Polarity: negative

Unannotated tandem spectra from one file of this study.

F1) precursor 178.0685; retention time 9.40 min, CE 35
                   mz    relative abundance
             134.0808                   999

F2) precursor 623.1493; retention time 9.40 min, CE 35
                   mz    relative abundance
             606.0875                    12
             577.1332                    11
             495.0559                    16
             477.0446                    15
             312.0734                   112
             311.0701                   999
             183.0311                    23
             182.0275                   374
             181.0196                    31

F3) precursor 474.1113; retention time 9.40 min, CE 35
                   mz    relative abundance
             438.9782                    11
             437.9762                    77
             435.9819                    32
             312.1055                   122
             311.1020                   999
             183.0512                    17
             182.0475                   277
             181.0396                    24
             163.0081                    10
             162.0040                   314

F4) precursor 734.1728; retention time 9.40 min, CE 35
                   mz    relative abundance
             571.1780                    29
             550.1976                    11
             549.1957                    91
             449.0817                   106
             448.0790                   999
             263.1028                    45

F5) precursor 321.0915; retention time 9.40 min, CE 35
                   mz    relative abundance
             303.0799                    21
             294.0152                    14
             276.9212                    17
             264.1307                   110
             263.1270                   999
             252.0009                    21
             248.9843                    32
             245.1148                    27
             203.0382                    17
             145.0739                    14

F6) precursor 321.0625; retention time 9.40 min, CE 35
                   mz    relative abundance
             303.0526                    22
             277.0284                    16
             276.8963                    39
             264.1068                   119
             263.1033                   999
             245.0927                    12
             203.0199                    18
             174.9554                    21
             145.0611                    16

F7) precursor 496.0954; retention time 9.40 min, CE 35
                   mz    relative abundance
             478.0956                    19
             477.0918                    19
             453.1476                    20
             367.0421                    27
             366.0324                    20
             333.0860                    68
             319.1146                    43
             313.0429                    69
             163.0082                    32
             162.0041                   999

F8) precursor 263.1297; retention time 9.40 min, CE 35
                   mz    relative abundance
             245.0763                    39
             245.0557                    40
             145.0589                   999

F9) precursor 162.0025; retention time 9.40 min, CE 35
                   mz    relative abundance
              98.0445                    10
              81.9337                   999

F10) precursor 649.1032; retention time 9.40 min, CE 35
                   mz    relative abundance
             551.1015                    77
             530.1232                    39
             529.1192                   186
             511.0691                    30
             474.1194                   106
             473.0700                    82
             470.9529                    74
             336.0417                    94
             335.0381                   999
             314.1062                    31

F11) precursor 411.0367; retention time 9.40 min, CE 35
                   mz    relative abundance
             393.0237                   360
             366.0330                   134
             365.0260                   204
             333.9815                   340
             281.9818                   551
             264.9777                   367
             228.9925                   205
             227.9840                   278
             210.9796                   999
             183.9899                   431

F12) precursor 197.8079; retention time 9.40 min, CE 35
                   mz    relative abundance
             180.0122                   999
             164.0350                   725
             162.8388                   359
             156.0123                   485
             155.0044                   347
             154.0618                   293
             154.0507                   537
             153.0918                   328
             152.8948                   235
             151.0610                   261

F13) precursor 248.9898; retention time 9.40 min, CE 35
                   mz    relative abundance
             218.0456                    25
             204.9722                    20
             204.0051                    17
             187.0024                    67
             185.9989                   999
             175.0972                    19
             147.0322                    45
             146.0243                   165
             124.0070                    32
              79.9569                    49

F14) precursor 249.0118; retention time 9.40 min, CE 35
                   mz    relative abundance
             218.0646                    40
             205.0152                    12
             204.9899                    13
             187.0186                    73
             186.0149                   999
             180.9278                    12
             147.0446                    21
             146.0367                    73
             124.0172                    35
              79.9628                    30

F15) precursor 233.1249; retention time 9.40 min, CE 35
                   mz    relative abundance
             215.1486                    27
             160.9326                    76
             160.0845                    59
             159.0808                   936
             143.9486                    44
             141.0684                    29
             101.0333                    35
              98.0780                    52
              97.0745                   999
              95.0586                    47

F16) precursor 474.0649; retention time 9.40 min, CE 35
                   mz    relative abundance
             437.9329                    18
             312.0735                   107
             311.0702                   999
             183.0313                    15
             182.0277                   281
             181.0197                    51
             161.9861                   315

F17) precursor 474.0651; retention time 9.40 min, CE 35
                   mz    relative abundance
             438.9370                    80
             437.9336                   630
             435.9402                   264
             312.0735                    95
             311.0703                   999
             182.0277                   296
             181.0197                    76
             164.8355                    73
             162.8385                    39
             161.9860                   324

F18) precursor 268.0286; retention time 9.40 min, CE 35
                   mz    relative abundance
             250.9630                   314
             250.0692                    36
             226.1193                    30
             225.0504                    30
             224.0384                   374
             223.1085                   103
             169.0978                    96
             139.9937                   169
             138.9855                   999
              96.9597                    36

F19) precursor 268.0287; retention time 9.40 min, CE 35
                   mz    relative abundance
             253.9038                    22
             248.9550                    29
             239.9810                    54
             238.9888                    48
             225.0503                    30
             224.0383                   411
             223.0543                    19
             200.8804                    18
             139.9935                   255
             138.9855                   999

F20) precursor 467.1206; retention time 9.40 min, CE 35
                   mz    relative abundance
             422.0018                    34
             420.9992                   271
             399.1293                    30
             387.7551                    29
             368.7895                   150
             348.1737                   134
             347.1705                   999
             291.1380                    35
             291.0857                    30
             254.8561                    41

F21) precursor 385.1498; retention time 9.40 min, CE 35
                   mz    relative abundance
             367.1371                   129
             347.0600                   142
             339.0554                   795
             263.1278                   153
             255.9752                   822
             209.1009                   503
             209.0645                   147
             193.0528                   185
             175.0406                   926
             113.0342                   999

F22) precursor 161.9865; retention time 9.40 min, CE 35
                   mz    relative abundance
              82.0003                   999

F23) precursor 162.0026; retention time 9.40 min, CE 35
                   mz    relative abundance
              81.9211                   999

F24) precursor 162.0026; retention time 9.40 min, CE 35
                   mz    relative abundance
              82.0022                   999

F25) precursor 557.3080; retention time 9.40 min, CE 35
                   mz    relative abundance
             539.2949                   305
             528.2972                   205
             527.2937                   999
             509.2815                    83
             498.2846                    43
             497.2806                   205
             448.1531                    93
             351.2462                   224
             333.2340                   106
             263.1245                    95

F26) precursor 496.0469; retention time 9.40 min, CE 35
                   mz    relative abundance
             477.0455                    12
             367.0028                    29
             365.9954                    34
             333.0520                    75
             313.0107                    74
             162.9898                    29
             161.9860                   999

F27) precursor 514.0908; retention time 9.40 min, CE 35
                   mz    relative abundance
             229.0001                    60
             227.9967                   999
             148.0397                    20

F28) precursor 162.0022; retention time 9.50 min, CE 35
                   mz    relative abundance
             101.9414                    10
              81.9712                   999

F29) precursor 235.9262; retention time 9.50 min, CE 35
                   mz    relative abundance
             219.0582                   117
             193.0935                   152
             193.0820                   290
             178.0466                   223
             156.8911                   121
             153.0158                   165
             146.9280                   114
             116.9261                   437
             101.9389                   999
              93.0328                   171

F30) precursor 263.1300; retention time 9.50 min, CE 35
                   mz    relative abundance
             245.0249                   159
             146.0717                    12
             146.0129                    14
             145.0360                   999
             127.0347                    13

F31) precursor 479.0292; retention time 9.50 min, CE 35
                   mz    relative abundance
             228.9348                    74
             227.9523                   999
             148.0063                    32

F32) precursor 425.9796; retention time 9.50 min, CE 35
                   mz    relative abundance
             391.0018                   141
             389.9986                   999
             389.0044                   157
             388.0013                   511
             380.9727                    88
             379.9691                   739
             310.0250                    45
             308.0276                    99
             228.0152                   197
             162.8510                   275

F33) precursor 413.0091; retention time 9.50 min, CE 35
                   mz    relative abundance
             396.0383                    13
             395.0525                    14
             394.9347                    24
             370.0234                    16
             368.0441                    21
             237.0942                    16
             229.0191                    74
             228.0154                   999
             161.9984                    12
             148.0510                    10

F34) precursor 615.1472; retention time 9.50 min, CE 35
                   mz    relative abundance
             597.1336                    15
             569.9821                    24
             525.0051                    14
             440.1165                   159
             439.1135                   999
             309.0797                    20
             308.0765                   236
             306.0605                    62
             245.0707                    42
             193.0342                    88

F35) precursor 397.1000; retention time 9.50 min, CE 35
                   mz    relative abundance
             379.1011                   999
             367.1029                   229
             362.0750                   780
             361.0915                   152
             352.1010                   192
             351.9903                   234
             351.0492                   175
             337.0777                   200
             328.9035                   141
             321.0829                   270

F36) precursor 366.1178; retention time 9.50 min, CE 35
                   mz    relative abundance
             330.0909                    33
             205.0534                    27
             204.0497                   360
             161.0593                    72
             160.0556                   999

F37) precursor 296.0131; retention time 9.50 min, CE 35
                   mz    relative abundance
             229.0224                    69
             228.0186                   999
             206.0504                    13
             124.0190                    61

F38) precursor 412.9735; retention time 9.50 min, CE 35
                   mz    relative abundance
             229.0001                    71
             227.9966                   999
             161.9860                    12
             148.0397                    13

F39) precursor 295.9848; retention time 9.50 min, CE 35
                   mz    relative abundance
             229.0003                    64
             227.9968                   999
             124.0068                    31

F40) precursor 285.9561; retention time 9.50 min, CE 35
                   mz    relative abundance
             267.0747                    17
             241.9492                    33
             239.9027                    18
             229.0003                    63
             227.9968                   999
             193.0226                    41
             167.0433                    22

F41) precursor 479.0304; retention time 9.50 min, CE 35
                   mz    relative abundance
             399.0656                    13
             229.0241                    62
             228.0202                   999
             148.0560                    36

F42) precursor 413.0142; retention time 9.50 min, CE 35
                   mz    relative abundance
             229.0243                    73
             228.0204                   999
             162.0039                    12
             148.0564                    11

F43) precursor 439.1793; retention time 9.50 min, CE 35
                   mz    relative abundance
             393.0733                    32
             393.0465                   159
             350.1393                   104
             349.0525                    50
             308.1086                    37
             263.1309                   266
             263.1095                    45
             193.0556                   226
             176.0468                    45
             175.0433                   999

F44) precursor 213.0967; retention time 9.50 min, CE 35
                   mz    relative abundance
             195.0843                    23
             170.1060                    72
             169.1024                   999
             151.0901                    17
             123.0924                    16
             114.0661                    15

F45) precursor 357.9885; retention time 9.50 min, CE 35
                   mz    relative abundance
             340.1258                    19
             314.0644                    30
             311.9774                   162
             278.0229                   103
             229.0207                    73
             228.0170                   999
             181.0672                    21
             180.9293                    23
             175.0396                    20
             113.0333                    18

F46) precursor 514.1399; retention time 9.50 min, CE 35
                   mz    relative abundance
             447.2280                    44
             446.2245                   224
             229.0237                    60
             228.0200                   999
             148.0558                    19

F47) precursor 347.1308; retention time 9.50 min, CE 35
                   mz    relative abundance
             330.0793                    91
             329.0759                   698
             267.9943                    87
             229.0353                   312
             228.0181                   457
             212.0072                    97
             175.0406                   751
             171.0817                   999
             127.0877                    81
             113.0343                   828

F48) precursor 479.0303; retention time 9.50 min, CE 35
                   mz    relative abundance
             228.9323                    33
             227.9625                   999
             148.0055                    15

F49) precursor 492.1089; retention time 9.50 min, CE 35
                   mz    relative abundance
             446.9808                    27
             445.9090                    18
             411.9624                    12
             393.1132                    10
             317.1752                    65
             263.1033                    11
             229.0001                    64
             227.9966                   999
             161.9858                    19
             148.0398                    23

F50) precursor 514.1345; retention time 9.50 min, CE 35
                   mz    relative abundance
             229.0185                    62
             228.0146                   999
             148.0504                    20

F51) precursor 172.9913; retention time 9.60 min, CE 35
                   mz    relative abundance
             131.0879                   369
             129.9335                    82
             129.0894                    86
             129.0165                   364
             128.1053                    82
             128.0771                   143
             111.0816                   580
             111.0065                   186
             109.0272                   999
              94.0361                   217

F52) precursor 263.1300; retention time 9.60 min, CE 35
                   mz    relative abundance
             245.9757                    11
             245.0335                   162
             145.9916                    14
             145.9863                    15
             145.0265                   999
             127.1529                    13
             127.0927                    11

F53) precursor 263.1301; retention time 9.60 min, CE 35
                   mz    relative abundance
             245.0690                   166
             146.0559                    14
             146.0120                    14
             145.0447                   999
             127.0232                    11

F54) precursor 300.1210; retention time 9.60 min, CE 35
                   mz    relative abundance
             221.0903                   111
             220.1055                   999

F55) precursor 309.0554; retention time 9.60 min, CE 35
                   mz    relative abundance
             264.9307                    10
             246.0202                    15
             245.0122                    18
             230.0818                    10
             181.0156                    62
             180.0120                   999
             179.0047                    24
             113.0239                    11

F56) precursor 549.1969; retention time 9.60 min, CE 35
                   mz    relative abundance
             531.1848                    40
             506.0773                    38
             503.9524                    42
             450.8374                    37
             429.8345                    33
             406.7427                    40
             374.8052                    45
             325.9027                    31
             264.1068                   104
             263.1032                   999

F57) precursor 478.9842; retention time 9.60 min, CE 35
                   mz    relative abundance
             399.0266                    16
             229.0000                    57
             227.9964                   999
             148.0397                    38

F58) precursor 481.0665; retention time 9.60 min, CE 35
                   mz    relative abundance
             438.0244                   127
             401.7633                   999
             361.1502                   115
             360.8369                   140
             360.8167                    99
             319.9986                   107
             302.9154                   110
             299.8892                   184
             232.8740                   117
             216.9086                   122

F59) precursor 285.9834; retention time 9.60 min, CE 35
                   mz    relative abundance
             267.1612                    19
             267.1002                    10
             241.9724                    23
             239.9257                    29
             239.1514                    12
             229.0224                    71
             228.0188                   999
             193.0413                    28
             167.0595                    15

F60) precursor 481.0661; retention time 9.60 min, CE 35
                   mz    relative abundance
             438.0247                   259
             401.7631                   999
             361.9614                   216
             361.1499                   424
             360.8371                   285
             360.8168                   225
             319.9982                   217
             299.8891                   386
             232.8739                   342
             216.9087                   210
